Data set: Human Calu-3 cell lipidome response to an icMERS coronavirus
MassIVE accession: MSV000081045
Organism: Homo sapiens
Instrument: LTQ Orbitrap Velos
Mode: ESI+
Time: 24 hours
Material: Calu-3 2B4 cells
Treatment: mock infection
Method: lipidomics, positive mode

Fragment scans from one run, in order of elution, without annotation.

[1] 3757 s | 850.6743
    [184.0728, 999]
    [850.6706, 608]
    [124.9995, 76]
    [185.0764, 28]
    [667.6172, 22]

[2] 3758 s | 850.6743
    [709.6859, 999]
    [791.6920, 257]
    [183.9741, 248]
    [790.6617, 153]

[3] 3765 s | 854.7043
    [671.6118, 999]
    [795.6031, 656]
    [184.0728, 296]
    [670.6065, 124]
    [794.6026, 67]
    [185.0763, 52]
    [146.9813, 41]
    [811.5593, 40]
    [853.1849, 24]
    [186.0775, 24]
    [207.9966, 23]

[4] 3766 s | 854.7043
    [795.7103, 999]
    [794.8278, 110]
    [655.6668, 78]
    [796.6937, 75]
    [811.7172, 52]
    [836.8264, 45]
    [184.0073, 39]
    [816.8867, 22]
    [837.7960, 21]
    [713.7219, 21]
    [669.7571, 20]

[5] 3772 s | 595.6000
    [310.3315, 999]
    [309.3441, 583]
    [311.2962, 473]
    [328.3209, 276]
    [327.3217, 179]
    [577.6173, 110]
    [329.3060, 98]
    [576.6380, 69]
    [312.2725, 60]

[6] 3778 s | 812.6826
    [631.7549, 999]
    [632.6927, 836]
    [649.7378, 442]
    [650.6960, 355]
    [630.7687, 223]
    [752.6756, 142]
    [753.6537, 127]
    [633.6849, 118]
    [648.7308, 92]
    [634.7012, 85]
    [619.6937, 51]
    [620.6982, 47]
    [264.2722, 42]
    [265.2706, 39]

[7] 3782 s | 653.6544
    [635.6508, 999]
    [284.2939, 277]
    [285.2967, 224]
    [266.2829, 154]
    [369.3903, 134]
    [368.3873, 122]
    [267.2867, 115]
    [617.6413, 72]
    [95.0850, 51]
    [109.1007, 48]
    [123.1166, 38]
    [302.3036, 27]
    [97.1008, 27]
    [597.4423, 26]

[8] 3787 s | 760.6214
    [619.6772, 999]
    [184.0327, 865]
    [421.3893, 623]
    [393.3606, 595]
    [420.3953, 412]
    [392.3692, 406]
    [365.3121, 398]
    [742.6983, 373]
    [422.3883, 367]
    [364.3226, 334]
    [394.3463, 296]
    [366.3168, 173]
    [368.3773, 166]
    [396.3985, 162]

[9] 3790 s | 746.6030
    [183.9581, 999]
    [605.5969, 451]
    [728.7068, 39]
    [703.5673, 33]

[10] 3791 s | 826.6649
    [183.9630, 999]
    [767.6520, 983]
    [685.6549, 869]
    [766.6456, 262]
    [627.5912, 258]
    [664.7413, 89]
    [725.5703, 85]
    [221.9234, 49]
    [808.8391, 45]
    [643.6041, 42]
    [641.7104, 24]
    [783.5881, 23]
    [184.8269, 21]

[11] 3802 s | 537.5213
    [281.1984, 999]
    [297.2348, 428]
    [225.1449, 392]
    [263.2492, 374]
    [155.0596, 225]
    [141.0203, 210]
    [239.1676, 193]
    [519.5188, 175]
    [169.1617, 174]
    [127.0923, 155]
    [99.0649, 121]
    [113.0358, 120]
    [183.1914, 102]
    [257.2116, 90]

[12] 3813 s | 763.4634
    [184.0727, 999]
    [185.0764, 151]
    [322.0131, 95]
    [283.0473, 60]
    [149.0445, 58]
    [186.0773, 55]
    [95.0849, 54]
    [343.0155, 46]
    [146.9816, 41]
    [282.0510, 40]
    [284.0474, 40]
    [109.1008, 37]
    [344.0147, 36]
    [97.1006, 34]

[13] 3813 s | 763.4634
    [407.4500, 999]
    [184.0244, 586]
    [389.4486, 420]
    [506.1935, 280]
    [283.0746, 253]
    [322.0224, 235]
    [621.7007, 232]
    [508.1608, 195]
    [507.1831, 192]
    [746.5277, 184]
    [284.0395, 168]
    [622.6882, 157]
    [745.8772, 145]
    [639.6790, 137]

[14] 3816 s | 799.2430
    [739.6857, 999]
    [740.6901, 327]
    [184.0113, 314]
    [738.6927, 69]
    [657.7084, 64]
    [781.8004, 53]
    [780.9097, 45]
    [615.7800, 40]
    [755.6616, 40]
    [658.7322, 24]
    [591.6066, 23]
    [185.1510, 22]

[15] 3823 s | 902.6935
    [183.9558, 999]
    [761.6772, 472]
    [842.6892, 293]
    [843.6541, 185]
    [884.8710, 95]
    [592.4235, 65]
    [885.8821, 43]
    [841.6198, 41]
    [883.8536, 34]
    [719.7634, 34]
    [717.8011, 23]

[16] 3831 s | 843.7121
    [183.9878, 999]
    [825.8020, 406]
    [184.9980, 225]
    [784.6685, 130]
    [658.6459, 82]
    [783.7286, 72]
    [185.9917, 69]
    [785.7676, 67]
    [834.3616, 62]
    [825.1551, 35]
    [719.7949, 29]

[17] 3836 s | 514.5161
    [514.5101, 999]
    [497.4744, 705]
    [496.3872, 664]
    [455.4194, 125]
    [458.3612, 110]
    [498.4826, 109]
    [456.2976, 96]
    [383.2620, 75]
    [454.4502, 69]
    [457.3046, 57]
    [459.3719, 57]
    [472.4035, 47]
    [479.3952, 47]
    [453.5322, 46]

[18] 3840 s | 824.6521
    [765.5751, 999]
    [164.0082, 313]
    [824.6478, 298]
    [184.0730, 290]
    [619.6012, 286]
    [766.5789, 276]
    [683.5931, 268]
    [146.9817, 211]
    [661.6117, 169]
    [641.5838, 147]
    [781.5703, 138]
    [120.9659, 94]
    [264.2683, 93]
    [684.5972, 78]

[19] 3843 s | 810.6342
    [669.6584, 999]
    [474.3961, 999]
    [751.5817, 935]
    [392.3116, 377]
    [792.5898, 240]
    [630.6826, 157]
    [419.3499, 155]
    [337.2797, 154]
    [472.4194, 139]
    [750.5851, 135]
    [420.3395, 130]
    [446.3502, 117]
    [627.5920, 107]
    [449.3893, 74]

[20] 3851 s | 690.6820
    [565.4356, 999]
    [632.6871, 994]
    [672.7643, 771]
    [183.9900, 502]
    [579.3987, 408]
    [673.7282, 303]
    [453.2880, 155]
    [672.0549, 153]
    [369.4254, 118]
    [549.6734, 114]
    [655.0245, 91]
    [655.8129, 72]
    [630.5970, 71]
    [644.7448, 71]

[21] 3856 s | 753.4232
    [379.3585, 999]
    [361.3738, 333]
    [736.4343, 253]
    [340.0108, 211]
    [735.7881, 56]

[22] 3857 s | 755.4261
    [379.4072, 999]
    [381.4380, 808]
    [738.3317, 722]
    [380.4149, 517]
    [342.1207, 199]
    [339.9869, 126]
    [341.0465, 120]
    [737.0300, 86]
    [695.6521, 71]
    [736.1626, 37]
    [696.6985, 28]
    [393.4472, 23]
    [711.6557, 21]
    [377.8168, 20]

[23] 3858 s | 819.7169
    [183.9949, 999]
    [185.0044, 278]
    [801.8151, 129]
    [185.9865, 99]

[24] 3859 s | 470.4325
    [470.5040, 999]
    [469.5175, 152]

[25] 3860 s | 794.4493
    [184.0727, 999]
    [146.9814, 176]
    [735.5282, 145]
    [164.0078, 75]
    [751.5590, 70]
    [589.5533, 50]
    [120.9658, 38]
    [611.5414, 36]
    [264.2682, 34]
    [307.2979, 32]
    [185.0762, 23]
    [631.5962, 21]

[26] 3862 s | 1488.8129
    [1446.4738, 999]
    [894.7184, 992]
    [1471.0881, 846]
    [800.5415, 674]
    [1189.9697, 648]
    [309.2078, 626]
    [896.4501, 598]
    [1472.0668, 583]
    [906.7223, 530]
    [1011.8871, 519]
    [1470.4038, 387]
    [869.6338, 385]
    [1273.2185, 355]
    [905.7065, 325]

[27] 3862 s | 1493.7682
    [891.6212, 999]
    [1476.0924, 711]
    [893.5967, 486]
    [921.5128, 325]
    [802.9006, 274]
    [860.7555, 251]
    [919.5719, 247]
    [760.7073, 229]
    [733.7706, 193]
    [903.3329, 191]
    [748.8997, 188]
    [1303.0496, 187]
    [871.5763, 186]
    [1476.7921, 176]

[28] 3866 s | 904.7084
    [183.9653, 999]
    [844.6602, 294]
    [763.7743, 255]
    [845.7376, 184]
    [886.8899, 93]
    [822.6708, 90]
    [592.5347, 88]
    [887.8120, 79]
    [843.6928, 53]
    [721.7036, 43]
    [711.0732, 42]
    [886.1210, 42]
    [520.5219, 39]
    [603.5827, 35]

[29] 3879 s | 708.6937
    [184.0727, 999]
    [551.3259, 464]
    [582.3638, 405]
    [185.0758, 294]
    [607.3884, 264]
    [495.2637, 227]
    [455.2250, 222]
    [581.3610, 190]
    [514.8885, 190]
    [186.0772, 170]
    [456.2267, 168]
    [454.2181, 143]
    [622.8021, 117]
    [540.8821, 104]

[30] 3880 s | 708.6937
    [690.6095, 999]
    [691.5431, 909]
    [663.5758, 877]
    [582.4121, 737]
    [581.5032, 610]
    [653.4874, 608]
    [563.5610, 495]
    [650.7004, 339]
    [585.6037, 285]
    [673.6411, 157]
    [667.3752, 134]
    [183.9867, 132]
    [508.5700, 127]
    [649.4420, 124]

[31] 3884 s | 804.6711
    [183.9871, 999]
    [184.9824, 210]
    [680.7123, 58]
    [185.9736, 44]
    [663.6415, 34]
    [745.4630, 29]
    [786.7468, 21]

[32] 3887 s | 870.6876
    [183.9888, 999]
    [852.8668, 147]
    [811.7354, 140]
    [827.7263, 101]
    [685.7435, 96]
    [810.7797, 59]
    [812.8279, 57]
    [851.9282, 50]
    [606.5519, 39]
    [769.6833, 38]
    [504.5155, 31]
    [853.8684, 21]

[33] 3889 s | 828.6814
    [184.0186, 999]
    [687.7568, 719]
    [666.8338, 100]
    [810.8967, 20]

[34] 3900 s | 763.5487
    [184.0135, 999]
    [622.7864, 514]
    [745.7022, 311]
    [578.6025, 309]
    [664.5538, 223]
    [184.9551, 208]
    [744.8438, 177]
    [639.6424, 151]
    [437.5002, 116]
    [665.6360, 113]
    [407.4168, 104]
    [617.7340, 100]
    [185.9893, 95]
    [703.5663, 77]

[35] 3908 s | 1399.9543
    [1382.0935, 999]
    [1339.4391, 530]
    [824.4907, 373]
    [797.3701, 359]
    [851.7053, 331]
    [849.6041, 310]
    [1355.4988, 281]
    [575.7233, 259]
    [1299.7683, 250]
    [841.7966, 242]
    [578.7902, 231]
    [963.8718, 212]
    [879.6260, 207]
    [1340.2051, 205]

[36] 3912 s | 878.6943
    [184.0083, 999]
    [737.7349, 442]
    [818.7266, 370]
    [819.7150, 330]
    [695.7974, 46]
    [796.8329, 40]
    [592.5841, 39]
    [860.9642, 32]
    [817.7033, 31]
    [755.7777, 24]

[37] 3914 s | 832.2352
    [281.0503, 999]
    [221.0839, 892]
    [355.0688, 749]
    [149.0445, 625]
    [285.0089, 532]
    [184.0728, 507]
    [341.0169, 496]
    [299.0607, 496]
    [266.9984, 483]
    [147.0653, 328]
    [400.9832, 312]
    [225.0423, 311]
    [359.0275, 244]
    [326.9648, 232]

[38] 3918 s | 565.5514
    [309.2565, 999]
    [291.2968, 525]
    [253.2047, 459]
    [297.2887, 455]
    [169.0604, 302]
    [183.1315, 278]
    [155.1009, 231]
    [141.0817, 198]
    [127.0483, 193]
    [197.1003, 191]
    [239.1830, 178]
    [281.2679, 154]
    [547.5450, 148]
    [113.0418, 136]

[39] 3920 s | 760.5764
    [183.9391, 999]
    [448.3758, 236]
    [392.2773, 203]
    [742.6729, 120]
    [420.3412, 117]
    [619.6110, 74]
    [369.3502, 62]
    [364.2337, 50]
    [741.7519, 31]
    [313.1944, 31]
    [341.2899, 21]
    [397.3889, 21]

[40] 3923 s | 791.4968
    [606.6287, 999]
    [435.4595, 717]
    [417.4430, 380]
    [183.9911, 309]
    [649.6988, 249]
    [667.6665, 175]
    [650.6718, 174]
    [321.9554, 139]
    [645.6871, 133]
    [605.6366, 129]
    [693.6979, 114]
    [773.7645, 98]
    [774.5541, 92]
    [772.7552, 77]

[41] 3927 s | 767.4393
    [708.6840, 999]
    [669.6486, 826]
    [707.5688, 797]
    [647.7186, 772]
    [642.7200, 584]
    [626.6003, 551]
    [749.7100, 539]
    [620.6779, 418]
    [748.8679, 261]
    [750.4752, 260]
    [643.6888, 246]
    [709.6961, 220]
    [685.5930, 206]
    [621.6339, 197]

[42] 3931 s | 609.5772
    [268.2994, 999]
    [591.6256, 401]
    [590.6219, 359]
    [269.3025, 321]
    [340.3568, 303]
    [286.3100, 176]
    [341.3600, 126]
    [287.3133, 58]
    [97.1008, 31]

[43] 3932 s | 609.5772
    [590.8154, 999]
    [591.7072, 537]
    [268.3361, 454]
    [286.3595, 103]
    [269.3293, 102]
    [287.3589, 24]

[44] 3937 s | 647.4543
    [647.4572, 999]
    [441.2913, 135]
    [347.1768, 47]
    [591.3960, 34]
    [442.2946, 25]
    [385.2287, 17]
    [403.2391, 12]
    [592.3989, 10]
    [147.1167, 9]
    [189.1636, 9]
    [291.1144, 7]
    [348.1799, 6]

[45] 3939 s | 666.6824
    [311.2935, 999]
    [648.6525, 284]
    [554.3334, 253]
    [309.2786, 247]
    [498.2740, 231]
    [553.3322, 227]
    [283.2633, 225]
    [497.2695, 183]
    [542.4857, 131]
    [606.6484, 130]
    [550.8607, 126]
    [267.2881, 117]
    [624.6194, 112]
    [266.2852, 108]

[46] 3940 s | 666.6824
    [648.6928, 999]
    [610.4557, 568]
    [311.3341, 420]
    [649.6736, 352]
    [608.7560, 279]
    [609.5008, 171]
    [631.3096, 170]
    [606.6398, 145]
    [542.6180, 104]
    [553.4819, 96]
    [554.3620, 87]
    [607.6538, 86]
    [647.6149, 58]
    [624.7737, 57]

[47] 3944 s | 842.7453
    [680.7256, 999]
    [183.9668, 632]
    [783.6750, 135]
    [824.7073, 113]
    [701.6727, 101]
    [718.7656, 51]
    [657.6785, 50]
    [782.6944, 38]
    [681.3752, 31]

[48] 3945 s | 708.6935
    [409.3757, 999]
    [603.6567, 812]
    [690.7374, 653]
    [691.6389, 575]
    [411.3940, 492]
    [650.7370, 472]
    [693.4464, 322]
    [663.4677, 284]
    [407.3642, 284]
    [653.5001, 277]
    [632.8871, 220]
    [563.6765, 184]
    [184.0680, 94]
    [575.6077, 79]

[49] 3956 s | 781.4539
    [407.4206, 999]
    [389.3951, 421]
    [340.0067, 170]
    [764.4661, 167]
    [763.7844, 69]
    [656.7214, 37]
    [657.6892, 23]

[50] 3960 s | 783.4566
    [407.4535, 999]
    [409.4473, 789]
    [766.4374, 613]
    [408.4360, 594]
    [389.4660, 434]
    [391.3990, 428]
    [390.4235, 333]
    [723.5809, 298]
    [724.5459, 186]
    [342.0555, 157]
    [340.0123, 133]
    [341.0777, 117]
    [406.6959, 59]
    [293.3593, 45]

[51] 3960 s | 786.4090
    [184.0727, 999]
    [395.3504, 199]
    [339.2885, 125]
    [786.4123, 123]
    [392.2916, 28]
    [124.9996, 27]
    [367.3185, 26]
    [423.3823, 20]

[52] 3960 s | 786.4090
    [392.2822, 999]
    [448.3959, 630]
    [184.0026, 511]
    [768.7577, 322]
    [395.3745, 270]
    [420.3918, 145]
    [474.4486, 111]
    [364.3979, 100]
    [339.3868, 89]
    [645.7842, 73]
    [767.8307, 66]
    [726.6792, 50]
    [476.4267, 46]
    [393.4135, 39]

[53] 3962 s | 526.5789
    [507.7493, 999]
    [508.7457, 121]

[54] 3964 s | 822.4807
    [763.7104, 999]
    [183.9866, 888]
    [779.6705, 356]
    [804.5637, 280]
    [681.6783, 95]
    [724.6788, 83]
    [805.6343, 69]
    [639.6144, 67]
    [762.6448, 64]
    [549.5146, 56]
    [441.4077, 47]
    [523.4641, 47]
    [551.7012, 46]
    [462.3885, 45]

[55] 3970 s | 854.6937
    [184.0035, 999]
    [795.7435, 215]
    [811.7451, 183]
    [794.7416, 170]
    [713.7813, 153]
    [810.7573, 132]
    [712.8345, 63]
    [836.9304, 39]
    [504.4414, 31]
    [836.1818, 22]

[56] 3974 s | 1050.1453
    [525.5780, 999]
    [526.5811, 567]
    [524.5753, 489]
    [527.5847, 39]
    [268.2994, 30]
    [296.3305, 27]
    [297.3339, 21]
    [269.3027, 20]

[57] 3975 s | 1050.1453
    [525.6459, 999]
    [524.7584, 578]
    [526.5885, 492]

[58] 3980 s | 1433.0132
    [850.6392, 999]
    [1415.2347, 851]
    [849.5687, 576]
    [859.6255, 545]
    [899.6189, 424]
    [575.7548, 423]
    [1150.7987, 338]
    [857.6580, 304]
    [1372.3068, 268]
    [1414.4348, 260]
    [886.3248, 249]
    [811.4081, 244]
    [1081.2781, 238]
    [1351.3635, 237]

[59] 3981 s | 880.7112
    [739.7411, 999]
    [183.9861, 794]
    [821.6808, 307]
    [820.7223, 170]
    [862.9105, 51]
    [798.8070, 39]
    [697.7860, 34]
    [185.0192, 28]
    [592.6564, 25]
    [822.5929, 23]
    [793.4418, 23]
    [819.8576, 22]
    [453.5212, 21]
    [278.9572, 20]

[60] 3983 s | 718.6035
    [524.6736, 999]
    [184.0042, 267]
    [577.6637, 175]
    [700.7767, 124]
    [701.6754, 41]
    [525.3723, 34]
    [699.7970, 28]
    [593.5195, 28]
    [658.6564, 22]
